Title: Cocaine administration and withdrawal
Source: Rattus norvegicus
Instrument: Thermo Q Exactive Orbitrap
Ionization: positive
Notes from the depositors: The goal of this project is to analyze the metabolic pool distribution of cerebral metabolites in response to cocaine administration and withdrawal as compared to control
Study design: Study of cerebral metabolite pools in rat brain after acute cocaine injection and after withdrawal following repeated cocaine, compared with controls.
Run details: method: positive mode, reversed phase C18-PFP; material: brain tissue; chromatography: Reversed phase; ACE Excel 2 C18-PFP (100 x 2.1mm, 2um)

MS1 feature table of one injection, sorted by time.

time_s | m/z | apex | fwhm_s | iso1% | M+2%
322 | 536.1 | 5.2e4 | 4 | - | -
322 | 864.7 | 3.6e4 | 7 | - | -
322 | 550.3 | 3.2e4 | 4 | - | -
323 | 518.4 | 1.4e5 | 2 | 31 | -
323 | 476.2 | 1.2e5 | 3 | 45 | -
323 | 536.3 | 6.5e4 | 2 | 56 | -
323 | 811.8 | 5.4e4 | 6 | 43 | -
323 | 105.0 | 4.8e4 | 9 | - | -
323 | 271.1 | 4.4e4 | 3 | - | -
323 | 540.2 | 3.9e4 | 3 | - | -
323 | 615.2 | 3.8e4 | 7 | - | -
323 | 219.2 | 3.4e4 | 3 | - | -
323 | 101.2 | 9.2e4 | 6 | - | -
323 | 614.3 | 4.7e4 | 4 | - | -
324 | 373.3 | 8.5e4 | 2 | - | -
324 | 367.5 | 4.6e4 | 3 | - | -
324 | 374.3 | 4.5e4 | 2 | - | -
324 | 568.7 | 3.5e4 | 2 | 59 | -
324 | 772.5 | 3.2e4 | 7 | - | -
324 | 200.9 | 6.4e4 | 5 | - | -
324 | 538.0 | 4.1e4 | 4 | - | -
324 | 287.2 | 4.0e4 | 3 | - | -
324 | 274.9 | 3.7e4 | 8 | - | -
324 | 607.4 | 3.5e4 | 3 | - | -
324 | 253.3 | 3.4e4 | 4 | - | -
324 | 560.1 | 3.4e4 | 6 | - | -
324 | 583.3 | 3.3e4 | 6 | - | -
325 | 474.2 | 1.0e5 | 2 | 38 | -
325 | 516.3 | 9.9e4 | 2 | 34 | -
325 | 316.2 | 6.5e4 | 4 | - | -
325 | 684.6 | 3.8e4 | 5 | - | -
325 | 596.2 | 3.3e4 | 5 | - | -
325 | 509.3 | 3.3e4 | 2 | - | -
325 | 714.3 | 1.1e5 | 2 | 68 | -
325 | 719.5 | 7.0e4 | 2 | 38 | -
325 | 323.3 | 4.1e4 | 4 | - | -
325 | 402.1 | 4.0e4 | 3 | - | -
325 | 436.5 | 3.8e4 | 2 | - | -
326 | 640.4 | 1.4e5 | 2 | 45 | 23
326 | 722.4 | 5.4e4 | 4 | 73 | -
326 | 269.2 | 4.6e4 | 4 | - | -
326 | 317.3 | 4.1e4 | 4 | - | -
326 | 653.7 | 3.7e4 | 6 | - | -
326 | 160.3 | 3.7e4 | 5 | - | -
326 | 810.5 | 3.4e4 | 2 | - | -
326 | 535.6 | 3.4e4 | 6 | - | -
326 | 634.4 | 1.1e5 | 2 | 54 | -
326 | 546.4 | 1.1e5 | 2 | 47 | -
326 | 590.4 | 8.2e4 | 2 | 60 | -
326 | 678.5 | 7.9e4 | 2 | - | -
326 | 114.2 | 7.7e4 | 5 | - | -
326 | 639.5 | 5.7e4 | 4 | - | -
326 | 683.5 | 4.4e4 | 3 | - | -
326 | 586.5 | 4.2e4 | 3 | - | -
326 | 611.6 | 4.2e4 | 5 | - | -
326 | 410.4 | 4.1e4 | 2 | - | -
326 | 682.3 | 4.1e4 | 3 | - | -
326 | 556.1 | 3.7e4 | 6 | - | -
326 | 630.4 | 3.7e4 | 6 | - | -
326 | 766.5 | 3.7e4 | 4 | 69 | -
326 | 596.6 | 3.4e4 | 2 | - | -
326 | 823.0 | 3.4e4 | 3 | - | -
326 | 661.4 | 1.1e5 | 4 | 55 | -
326 | 551.4 | 6.2e4 | 3 | 57 | -
326 | 282.9 | 5.4e4 | 7 | - | -
326 | 415.3 | 4.1e4 | 5 | - | -
326 | 103.3 | 3.8e4 | 5 | - | -
326 | 584.4 | 3.2e4 | 8 | - | -
327 | 458.3 | 8.9e4 | 3 | - | -
327 | 414.2 | 7.0e4 | 3 | - | -
327 | 96.2 | 6.2e4 | 2 | - | -
327 | 663.4 | 6.2e4 | 3 | - | -
327 | 463.5 | 6.1e4 | 2 | 49 | -
327 | 419.4 | 6.1e4 | 2 | - | -
327 | 660.8 | 4.0e4 | 3 | - | -
327 | 500.4 | 1.5e5 | 2 | 45 | -
327 | 542.4 | 1.3e5 | 2 | 56 | -
327 | 679.8 | 9.3e4 | 4 | 41 | 29
327 | 774.7 | 7.1e4 | 2 | - | -
327 | 773.7 | 5.1e4 | 2 | - | -
327 | 531.4 | 3.7e4 | 5 | - | -
328 | 377.4 | 1.1e5 | 2 | - | -
328 | 281.4 | 7.3e4 | 4 | - | -
328 | 288.6 | 6.0e4 | 4 | - | -
328 | 567.3 | 4.5e4 | 4 | - | -
328 | 620.5 | 4.5e4 | 4 | - | -
328 | 569.1 | 4.4e4 | 3 | - | -
328 | 477.5 | 3.9e4 | 7 | - | -
328 | 532.3 | 3.3e4 | 5 | - | -
328 | 589.4 | 3.3e4 | 11 | - | -
328 | 272.3 | 9.3e4 | 2 | - | -
328 | 282.1 | 6.6e4 | 2 | - | -
328 | 280.3 | 6.2e4 | 3 | - | -
328 | 264.4 | 5.2e4 | 2 | - | -
328 | 285.2 | 4.0e4 | 6 | - | -
328 | 469.4 | 3.7e4 | 9 | - | -
328 | 265.1 | 3.2e4 | 7 | - | -
328 | 566.3 | 6.9e4 | 4 | - | -
328 | 605.4 | 5.6e4 | 6 | - | -
328 | 569.5 | 3.3e4 | 2 | - | -
329 | 353.3 | 1.2e5 | 2 | - | -
329 | 607.5 | 5.8e4 | 9 | - | -
329 | 726.8 | 5.8e4 | 2 | - | -
329 | 725.8 | 5.1e4 | 2 | - | -
329 | 536.3 | 5.0e4 | 5 | - | -
329 | 448.3 | 3.6e4 | 6 | - | -
329 | 726.6 | 7.2e4 | 2 | 62 | -
329 | 426.4 | 4.2e4 | 6 | - | -
329 | 320.2 | 4.1e4 | 4 | - | -
329 | 451.3 | 5.4e4 | 17 | 48 | -
329 | 200.9 | 5.1e4 | 4 | - | -
329 | 420.3 | 5.0e4 | 1 | - | -
329 | 294.3 | 4.7e4 | 2 | - | -
329 | 568.3 | 4.6e4 | 2 | - | -
329 | 274.3 | 4.3e4 | 10 | - | -
329 | 299.4 | 4.3e4 | 6 | - | -
329 | 268.4 | 4.1e4 | 5 | - | -
329 | 328.2 | 4.0e4 | 5 | - | -
329 | 385.3 | 3.9e4 | 3 | - | -
329 | 443.4 | 3.7e4 | 5 | - | -
329 | 429.3 | 3.7e4 | 4 | - | -
329 | 616.3 | 3.3e4 | 4 | - | -
330 | 196.9 | 4.1e4 | 4 | - | -
330 | 881.7 | 3.9e4 | 6 | - | -
330 | 685.6 | 3.3e4 | 3 | - | -
330 | 311.3 | 3.3e4 | 6 | - | -
331 | 664.4 | 5.7e4 | 5 | 63 | -
331 | 333.2 | 5.6e4 | 4 | - | -
331 | 556.4 | 3.5e4 | 9 | - | -
331 | 420.1 | 1.3e5 | 2 | 26 | -
331 | 425.4 | 1.0e5 | 2 | - | -
331 | 329.3 | 6.0e4 | 3 | - | -
331 | 828.5 | 3.9e4 | 3 | - | -
332 | 114.2 | 7.3e4 | 4 | - | -
332 | 454.3 | 5.8e4 | 2 | - | -
332 | 292.2 | 5.6e4 | 3 | - | -
332 | 476.2 | 5.4e4 | 4 | - | -
332 | 586.1 | 4.8e4 | 3 | - | -
332 | 424.4 | 4.8e4 | 3 | - | -
332 | 468.4 | 3.8e4 | 3 | - | -
332 | 256.3 | 3.8e4 | 4 | - | -
332 | 314.3 | 3.7e4 | 5 | - | -
332 | 472.3 | 3.6e4 | 6 | - | -
332 | 562.4 | 3.6e4 | 5 | - | -
332 | 612.5 | 3.5e4 | 3 | - | -
332 | 332.1 | 1.2e5 | 4 | - | -
332 | 606.3 | 7.0e4 | 5 | - | -
332 | 315.1 | 6.5e4 | 4 | - | -
332 | 297.3 | 4.3e4 | 2 | - | -
332 | 379.3 | 1.5e5 | 2 | 38 | -
332 | 779.1 | 6.9e4 | 2 | - | -
332 | 330.1 | 6.7e4 | 8 | - | -
332 | 169.1 | 4.3e4 | 6 | - | -
332 | 681.2 | 4.0e4 | 6 | 56 | -
332 | 760.4 | 3.2e4 | 6 | - | -
333 | 693.2 | 5.7e4 | 2 | - | -
333 | 288.7 | 4.8e4 | 2 | - | -
333 | 658.2 | 3.8e4 | 2 | - | -
333 | 507.4 | 3.4e4 | 5 | - | -
333 | 303.3 | 1.4e5 | 2 | - | -
333 | 678.0 | 8.9e4 | 2 | - | -
333 | 308.3 | 3.8e4 | 4 | - | -
333 | 411.2 | 3.5e4 | 8 | - | -
333 | 270.5 | 3.5e4 | 3 | - | -
333 | 659.5 | 3.3e4 | 3 | - | -
333 | 615.7 | 3.2e4 | 5 | - | -
334 | 636.2 | 9.4e4 | 3 | 59 | -
334 | 308.6 | 6.6e4 | 3 | - | -
334 | 730.1 | 5.7e4 | 3 | - | -
334 | 498.6 | 5.0e4 | 4 | - | -
334 | 357.3 | 4.9e4 | 5 | - | -
334 | 355.4 | 4.6e4 | 7 | - | -
334 | 666.2 | 3.9e4 | 3 | - | -
334 | 317.2 | 3.8e4 | 7 | - | -
334 | 731.0 | 8.2e4 | 2 | 35 | -
334 | 760.6 | 4.8e4 | 4 | - | -
334 | 300.4 | 4.4e4 | 4 | - | -
334 | 732.5 | 4.6e4 | 3 | 58 | -
334 | 421.6 | 3.8e4 | 3 | - | -
335 | 301.3 | 1.4e5 | 3 | 29 | -
335 | 279.2 | 8.4e4 | 2 | - | -
335 | 297.2 | 7.6e4 | 2 | - | -
335 | 333.2 | 7.6e4 | 2 | - | -
335 | 335.2 | 6.4e4 | 2 | - | -
335 | 341.3 | 5.9e4 | 2 | - | -
335 | 295.6 | 4.7e4 | 3 | - | -
335 | 618.5 | 4.1e4 | 3 | - | -
335 | 718.3 | 6.5e4 | 5 | - | -
335 | 719.3 | 5.1e4 | 4 | 54 | -
335 | 656.2 | 4.9e4 | 6 | - | -
335 | 474.6 | 4.5e4 | 2 | - | -
335 | 488.3 | 3.4e4 | 8 | - | -
336 | 271.3 | 4.4e4 | 2 | - | -
336 | 570.1 | 3.2e4 | 2 | - | -
336 | 282.5 | 5.9e4 | 8 | - | -
336 | 438.7 | 3.9e4 | 4 | - | -
336 | 892.3 | 3.2e4 | 6 | - | -
336 | 485.3 | 3.2e4 | 12 | - | -
336 | 256.6 | 1.2e5 | 3 | - | -
336 | 282.9 | 9.4e4 | 3 | - | -
